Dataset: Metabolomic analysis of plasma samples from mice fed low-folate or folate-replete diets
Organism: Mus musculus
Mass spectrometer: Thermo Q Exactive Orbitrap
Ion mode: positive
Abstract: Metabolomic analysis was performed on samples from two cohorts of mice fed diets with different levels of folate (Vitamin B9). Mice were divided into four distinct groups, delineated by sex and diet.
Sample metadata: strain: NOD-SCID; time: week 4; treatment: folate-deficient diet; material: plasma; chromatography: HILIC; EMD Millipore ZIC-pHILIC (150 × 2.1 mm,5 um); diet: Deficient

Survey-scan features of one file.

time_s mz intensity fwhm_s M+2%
131 310.201 1.5e6 6 -
131 246.170 1.4e6 6 -
131 153.127 1.2e6 5 -
131 180.138 1.2e6 5 -
131 196.133 1.1e6 5 -
131 133.086 1.1e6 12 -
131 265.164 1.0e6 5 -
131 222.058 7.8e5 3 -
131 240.159 7.2e5 5 -
131 254.175 6.6e5 5 -
131 177.112 6.5e5 14 -
131 244.154 6.3e5 6 -
131 133.101 6.3e5 7 -
131 268.191 6.0e5 6 -
131 181.122 6.0e5 7 -
131 380.255 5.6e5 7 -
131 238.142 5.5e5 3 -
131 214.144 5.3e5 6 -
131 228.159 5.3e5 5 -
131 287.233 4.9e5 5 -
132 136.105 3.6e6 7 -
132 218.102 3.1e6 8 -
132 130.050 1.6e6 7 -
132 168.138 1.5e6 6 -
132 402.212 1.0e6 6 -
132 274.183 8.5e5 8 -
132 226.144 7.4e5 7 -
132 189.114 6.1e5 9 -
132 172.061 5.5e5 8 -
136 195.123 8.6e6 15 -
136 247.166 2.7e6 24 -
137 125.071 2.8e6 22 -
142 156.138 8.7e5 42 -
143 184.133 3.0e6 39 -
143 138.128 6.5e5 38 -
144 246.206 3.8e6 23 -
144 202.144 7.5e5 38 -
148 125.071 2.9e6 14 -
153 89.060 1.9e6 5 -
154 85.076 5.2e5 8 -
